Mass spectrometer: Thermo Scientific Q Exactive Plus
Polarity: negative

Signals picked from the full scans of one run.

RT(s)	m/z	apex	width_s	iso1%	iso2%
441	316.0834	5.2e5	3	16	-
441	349.0032	2.6e5	4	12	-
441	557.3316	1.1e5	4	28	-
442	397.2465	1.9e5	3	20	-
442	248.0935	1.8e5	5	17	-
442	620.2908	2.8e5	4	27	6
442	439.1078	2.4e5	3	21	-
442	364.1888	1.9e5	4	17	-
443	463.2032	2.5e5	4	22	-
443	888.5007	1.4e5	3	50	13
444	316.1673	3.6e5	3	18	-
444	186.1140	3.5e5	4	-	-
444	455.2520	1.7e5	4	22	-
444	239.1295	4.4e5	4	14	-
444	385.0937	1.2e5	4	-	-
445	679.3768	1.0e6	3	34	7
445	236.0934	7.5e5	4	13	-
445	696.3670	2.3e5	3	27	8
446	617.3035	1.6e5	9	46	14
446	537.1261	6.9e5	4	29	6
446	633.2901	1.5e5	3	34	-
447	693.3561	5.7e5	6	32	9
447	334.1779	5.3e5	3	18	-
447	380.1835	2.4e5	3	19	-
447	540.3049	2.8e5	3	27	-
448	595.1314	1.0e6	3	29	-
448	384.1969	2.8e5	3	22	-
448	262.0705	1.4e5	9	23	-
448	409.1411	5.7e5	3	22	-
448	272.0546	4.8e5	4	12	-
448	289.0447	2.7e5	3	12	-
448	158.0614	1.8e5	3	-	-
448	431.1229	1.7e5	3	22	-
448	303.0991	1.6e5	3	16	-
448	255.0880	1.3e5	3	-	-
449	345.0290	1.2e6	3	14	4
449	638.1453	3.8e5	5	-	-
450	332.1510	1.1e6	3	20	2
450	395.1465	8.0e5	4	20	3
450	368.1275	1.4e5	3	18	34
451	315.1457	2.6e5	3	15	-
451	237.1138	2.2e5	3	14	-
451	453.0869	1.9e5	3	25	-
451	665.2839	1.5e5	4	44	12
451	601.3577	1.1e5	3	34	-
452	245.0937	2.4e5	4	15	-
452	565.1208	1.2e5	4	33	-
453	317.1150	2.3e5	3	18	-
453	203.1295	1.3e5	4	-	-
453	267.0517	2.6e5	3	11	-
454	359.0452	8.2e5	3	16	3
454	305.1515	1.4e5	4	16	-
454	392.1841	1.2e5	3	20	-
455	661.3300	1.6e5	8	33	-
455	209.0825	1.5e5	4	12	-
455	597.1474	4.0e5	3	29	6
455	193.0511	3.7e5	4	10	-
455	286.1667	2.1e5	3	14	-
455	543.1522	1.2e5	3	32	-
455	417.9859	2.1e5	4	21	-
456	253.0504	7.0e5	4	17	-
456	400.9956	1.9e5	4	19	-
456	425.0555	1.8e5	3	21	-
456	223.0616	1.3e5	4	-	-
456	740.3933	1.7e5	4	35	11
456	451.0711	1.2e5	3	23	-
456	406.1513	1.2e5	4	20	-
457	381.1926	2.3e5	3	21	-
457	281.1399	1.1e5	4	-	-
458	737.3827	4.9e5	6	35	11
458	497.1132	1.5e5	4	21	-
458	186.1140	8.4e5	4	10	-
458	389.1523	4.4e5	5	37	-
459	567.1367	5.5e5	3	26	6
460	237.0411	5.7e5	4	13	-
460	347.1508	1.5e5	3	20	-
460	392.0819	1.4e5	5	23	-
460	447.2068	1.3e5	3	28	-
460	243.1720	2.3e5	4	12	-
461	289.1664	2.0e5	4	14	-
462	297.0986	5.1e5	3	14	-
462	469.1472	1.1e5	9	22	-
462	394.0246	1.0e5	5	20	-
462	537.1263	3.1e5	3	26	7
462	607.1318	1.6e5	8	-	-
462	663.2684	1.5e5	4	40	-
463	275.1046	1.6e5	3	13	-
463	316.1674	1.2e5	3	-	-
464	691.3772	9.8e5	3	32	9
464	362.1620	3.3e5	5	19	-
464	425.1577	2.8e5	3	19	4
464	279.1246	2.1e5	4	16	-
464	335.1623	1.3e5	3	18	-
465	385.0940	1.6e5	4	28	-
466	408.0406	1.1e5	3	21	-
467	665.2843	1.0e6	3	39	8
467	376.2251	2.7e5	3	21	-
467	784.4429	2.4e5	3	34	11
469	781.4317	4.5e5	7	37	10
469	357.1201	1.5e5	7	-	-
469	207.0304	1.2e5	3	12	-
469	705.3566	1.2e5	9	34	10
470	422.1765	9.0e5	3	21	3
470	277.1564	2.5e5	4	15	-
471	319.1307	1.9e5	6	-	-
471	343.1406	3.3e5	4	17	4
471	595.1317	1.9e5	3	28	-
471	316.1674	1.6e5	3	19	-
472	367.2133	1.2e5	3	23	-
473	530.2803	1.3e5	3	24	-
474	345.2112	2.8e5	3	20	5
474	597.1475	1.8e5	4	25	-
474	735.4032	9.8e5	4	36	10
474	209.0460	2.8e5	3	9	-
475	637.1419	5.8e5	6	30	-
475	231.1243	3.3e5	4	10	-
475	656.2982	1.3e5	3	59	-
475	447.2066	1.1e5	4	-	-
476	304.1043	8.8e5	4	13	-
476	263.0906	5.4e5	4	13	-
476	567.3155	3.1e5	3	28	5
476	359.0779	2.4e5	3	16	-
476	326.0863	2.2e5	4	18	-
476	181.0874	1.8e5	3	-	-
476	293.1037	1.5e5	4	-	-
476	341.0335	1.3e5	4	13	20
476	223.0615	1.1e5	4	-	-
477	422.1762	9.2e5	4	22	3
477	483.2243	5.0e5	3	27	-
477	828.4699	2.2e5	4	40	11
477	326.1251	2.2e5	4	16	-
478	144.0457	6.3e5	5	7	-
478	277.1562	4.3e5	3	15	-
478	245.5652	2.3e5	8	27	-
478	414.1235	1.0e5	3	21	-
478	524.2047	1.9e5	3	29	-
479	350.1463	1.6e5	4	17	-
479	467.1929	1.1e5	3	25	-
479	825.4591	4.6e5	7	35	13
479	363.1821	1.3e5	3	24	-
479	317.1149	1.3e5	8	20	-
480	683.4021	2.3e5	3	37	8
480	439.0715	1.6e5	3	21	-
480	749.4043	1.1e5	9	-	-
481	519.3338	1.5e5	3	31	-
482	238.0726	1.0e6	3	11	-
482	237.0626	7.2e5	3	6	6
482	437.0920	4.9e5	3	22	3
482	300.0584	1.4e5	4	-	-
482	145.0873	3.4e5	6	-	-
482	229.1451	3.1e5	4	11	-
483	637.1423	6.9e5	3	27	-
483	341.1250	5.5e5	3	16	-
483	146.9663	4.6e5	28	-	-
484	167.0718	5.0e5	3	9	-
484	423.0766	1.3e5	4	18	-
484	387.1307	1.4e5	3	19	-
485	779.4524	7.3e5	3	37	11
485	631.2421	2.1e5	2	36	8
485	146.9663	4.8e5	5	-	-
486	872.5230	1.9e5	4	43	13
486	279.1244	1.6e5	4	13	-
487	145.0873	8.6e5	4	7	-
487	639.1581	3.2e5	8	28	8
487	445.1910	1.3e5	3	22	-
487	359.1257	1.4e5	3	23	-
488	389.1522	1.1e5	6	40	-
489	271.0620	4.1e5	3	15	-
489	869.5120	3.7e5	7	41	14
489	345.2290	2.0e5	7	18	-
489	279.0915	1.2e5	4	13	-
489	389.0922	3.7e5	3	17	3
489	319.1307	1.9e5	4	18	-
489	295.6098	1.2e5	6	31	-
490	281.1401	1.1e5	4	16	-
490	793.4321	1.0e5	8	36	12
492	482.2629	1.1e5	3	25	-
493	283.1558	1.4e5	4	14	-
493	663.2684	5.8e5	3	37	9
493	209.0800	2.3e5	4	8	-
494	823.4799	8.1e5	3	38	11
494	252.5732	7.3e5	9	24	-
494	506.1534	1.1e5	9	28	8
494	300.0883	1.0e6	3	17	2
495	220.0984	9.4e5	3	13	-
495	916.5519	1.9e5	3	44	12
496	277.1563	1.4e5	3	19	-
496	335.1620	1.2e5	3	23	-
496	461.1860	2.5e5	3	22	-
497	583.2956	2.6e5	3	30	-
497	296.6176	1.0e5	9	32	-
498	913.5409	3.1e5	7	46	15
498	637.1420	6.5e5	3	32	-
498	231.1607	1.1e5	3	11	-
498	239.1295	1.1e6	3	14	-
498	431.2117	1.1e5	3	18	-
499	838.9400	3.4e5	3	91	-
499	197.0824	1.8e5	4	9	-
499	153.0924	1.1e5	4	10	-
500	203.1294	2.9e5	3	10	-
500	355.1043	2.9e5	5	16	-
500	445.1911	2.2e5	3	24	-
500	503.2807	1.4e5	3	27	-
500	719.3614	1.1e5	3	69	-
500	317.0310	3.2e5	4	16	-
500	245.1400	2.0e5	4	12	-
500	844.4507	1.1e5	3	51	13
501	269.0462	7.8e5	3	15	-
501	146.9663	5.5e5	7	-	-
501	385.1512	4.9e5	3	20	-
501	253.0653	1.4e5	12	-	-
502	575.2719	8.2e5	3	61	-
503	867.5326	5.8e5	3	44	14
503	431.1568	2.5e5	3	23	-
503	960.5627	1.6e5	3	44	16
504	145.0873	1.6e5	5	8	-
504	481.2465	1.0e5	3	25	-
505	273.1714	2.3e5	9	-	-
505	957.5514	3.0e5	6	52	18
506	417.1596	2.2e5	4	22	-
506	315.0153	2.0e5	3	14	-
506	194.0463	1.8e5	3	-	-
506	545.2592	1.3e5	3	21	-
507	93.0347	2.4e5	4	5	-
507	445.1360	1.0e5	4	21	-
508	173.1186	1.4e5	4	-	-
508	146.9662	5.5e5	12	-	-
508	560.2666	2.0e5	3	54	-
508	330.0991	8.8e5	3	17	2
510	449.1461	1.2e5	3	22	-
511	911.5613	5.0e5	3	45	14
511	384.1494	3.2e5	3	-	-
511	407.1719	2.4e5	4	22	-
511	361.1665	1.4e5	3	21	-
511	1004.5902	1.1e5	4	49	22
512	338.1076	2.2e5	3	18	4
513	288.6202	4.9e5	6	30	-
513	231.1243	1.4e5	3	11	-
513	373.1299	2.9e5	3	23	-
513	637.1420	1.1e5	3	-	-
514	1001.5792	2.7e5	6	52	15
516	317.0673	5.1e5	4	17	2
516	399.1304	2.7e5	4	20	-
517	429.1773	4.6e5	3	21	4
517	364.1807	2.2e5	4	22	-
518	387.1092	3.9e5	3	24	3
518	433.9806	1.8e5	5	-	-
518	241.8996	1.2e5	55	-	-
518	269.0452	5.1e5	4	17	-
518	955.5717	4.7e5	3	50	17
518	343.2133	4.2e5	26	20	3
518	214.8805	2.7e5	59	-	-
518	416.9905	1.7e5	4	19	-
518	273.0523	1.3e5	3	16	-
518	357.1563	1.0e5	3	21	-
519	475.1828	4.5e5	3	26	5
519	343.0864	3.3e5	3	17	4
519	286.1124	1.7e5	3	15	-
519	285.0809	1.2e5	3	14	-
520	197.0824	3.0e5	4	10	13
520	255.1145	3.0e5	4	17	-
520	729.3288	2.3e5	3	39	11
520	153.0924	1.5e5	4	-	-
521	1045.6075	2.4e5	6	54	20
521	519.3339	1.1e5	3	31	-
521	200.1297	3.1e5	4	11	-
521	271.1922	1.1e5	4	15	-
523	489.1624	1.1e5	4	25	-
523	367.0137	1.1e5	4	18	-
525	380.1471	1.1e5	3	21	-
526	1075.6350	1.2e6	3	50	18
526	353.0344	8.3e5	4	15	4
526	999.6002	3.5e5	3	51	16
526	525.1989	1.9e5	3	28	-
526	1092.6257	1.0e5	3	44	-
526	319.1670	2.5e5	4	17	-
526	257.1666	1.6e5	4	15	-
526	365.1726	1.4e5	4	16	6
527	385.0938	2.3e5	3	20	-
527	415.1407	1.8e5	3	25	-
527	459.1708	1.6e5	4	22	-
528	445.1910	1.0e5	3	22	-
529	296.6176	7.9e5	7	30	-
529	351.0187	5.4e5	4	16	4
529	352.1773	3.2e5	4	21	-
529	347.2446	1.0e5	4	19	-
530	473.2037	4.1e5	3	24	5
530	443.1568	2.3e5	4	23	-
530	331.1307	2.0e5	3	20	-
530	514.2851	1.2e5	3	26	-
531	146.9663	6.6e5	9	-	-
531	257.1302	3.4e5	4	17	-
531	1089.6147	2.0e5	6	-	-
531	677.3038	1.0e5	3	62	-
532	1119.6622	1.0e6	3	54	20
532	519.2093	6.3e5	3	25	6
532	155.1081	1.8e5	5	9	-
532	263.1293	1.2e5	3	19	-
532	364.9979	5.2e5	5	18	4
532	452.2427	2.9e5	3	24	-
533	146.9662	6.5e5	8	-	-
533	1043.6280	2.9e5	3	50	17
533	200.1297	7.0e5	4	10	-
534	494.2899	4.4e5	3	24	4
534	359.1720	1.1e5	5	19	-
535	395.0085	2.4e5	4	15	-
535	403.1406	1.3e5	4	22	-
536	243.1243	9.3e5	4	13	-
536	297.0986	6.5e5	3	15	2
536	533.1886	1.1e5	4	25	-
537	380.9929	1.0e6	4	17	4
537	596.2773	6.8e5	4	64	-
537	319.1670	2.9e5	5	17	-
537	257.1666	1.5e5	5	19	-
537	365.1725	1.2e5	5	23	-
537	1133.6419	1.8e5	6	55	-
538	1163.6895	8.2e5	3	56	22
538	345.2290	3.7e5	7	19	-
538	263.1330	1.3e5	5	13	-
538	883.5282	1.0e5	3	38	14
539	483.2374	7.2e5	4	22	5
539	229.1087	2.9e5	3	10	-
539	1087.6358	2.5e5	4	54	19
539	514.2855	1.4e5	4	31	-
540	287.6124	5.2e5	8	31	-
540	698.3092	1.1e5	4	70	-
540	943.5295	2.7e5	3	51	15
540	333.1465	1.3e5	9	23	-
541	1177.6693	1.3e5	6	-	-
542	517.2301	3.6e5	3	27	6
542	227.1295	1.2e5	4	16	-
542	146.9663	6.0e5	4	-	-
542	380.1471	1.4e5	3	17	-
543	453.0871	2.5e5	3	23	-
543	487.1832	2.3e5	4	24	-
543	551.3603	2.2e5	4	32	9
543	271.1559	1.9e5	4	14	-
543	266.6072	1.4e5	10	31	-
543	245.1400	1.3e5	4	14	-
544	563.2356	7.9e5	3	27	7
544	439.0714	2.1e5	4	20	-
544	447.2068	1.7e5	4	21	-
544	189.8585	1.9e5	69	-	-
545	357.1022	7.8e5	3	16	4
545	1131.6630	2.1e5	3	61	21
545	581.2721	1.4e5	4	62	-
546	373.1300	6.7e5	3	22	3
546	255.1146	1.5e5	3	16	-
546	927.5571	1.5e5	3	41	15
547	387.0764	1.5e5	3	22	-
548	146.9663	7.0e5	6	-	-
549	596.2774	1.8e5	3	-	-
549	360.1859	1.3e5	3	23	-
550	453.2867	1.8e5	3	30	-
550	407.2810	1.2e5	3	26	-
550	146.9662	7.8e5	2	-	-
550	494.2455	6.8e5	3	54	-
550	223.1345	3.4e5	3	14	-
551	364.1611	1.2e5	3	49	-
551	452.2426	3.0e5	7	24	6
551	139.1131	1.1e5	3	11	-
552	146.9662	8.3e5	4	-	-
552	398.1650	2.1e5	5	19	-
552	1175.6896	1.7e5	3	62	20
552	561.2562	4.0e5	3	28	6
552	159.1030	1.4e5	4	9	-
552	741.3351	1.3e5	4	41	-
553	494.2897	7.6e5	4	24	5
553	971.5667	1.7e5	4	53	16
554	531.2093	2.2e5	4	29	-
554	281.1035	1.5e5	4	15	-
554	358.1701	1.1e5	4	-	-
554	503.2807	1.1e5	3	26	-
554	607.2618	1.0e6	3	29	7
554	185.1187	1.6e5	4	10	-
554	624.2516	1.6e5	3	25	-
554	464.0998	1.2e5	4	34	-
555	336.0918	3.3e5	3	16	-
555	350.0135	1.1e5	5	17	-
556	146.9662	1.0e6	8	-	-
556	727.3770	8.3e5	8	34	10
556	511.1407	5.5e5	3	29	5
556	445.1908	3.7e5	3	22	-
556	596.2772	3.5e5	4	57	-
556	323.0543	2.8e5	4	14	-
556	371.1143	2.7e5	4	23	-
556	116.9288	1.8e5	524	-	-
556	353.1036	1.6e5	4	21	-
556	400.9973	1.1e5	4	16	-
557	429.1960	3.1e5	3	18	-
557	568.3264	1.2e5	3	23	-
557	450.2540	2.3e5	4	22	-
557	193.0510	1.9e5	5	12	-
557	453.0870	1.0e5	4	25	-
558	317.1976	3.8e5	3	18	-
558	621.2411	1.1e5	7	29	-
558	500.2698	5.8e5	4	29	3
559	340.0834	2.4e5	3	20	-
560	430.2277	1.0e5	4	25	-
560	1015.5951	1.5e5	3	45	18
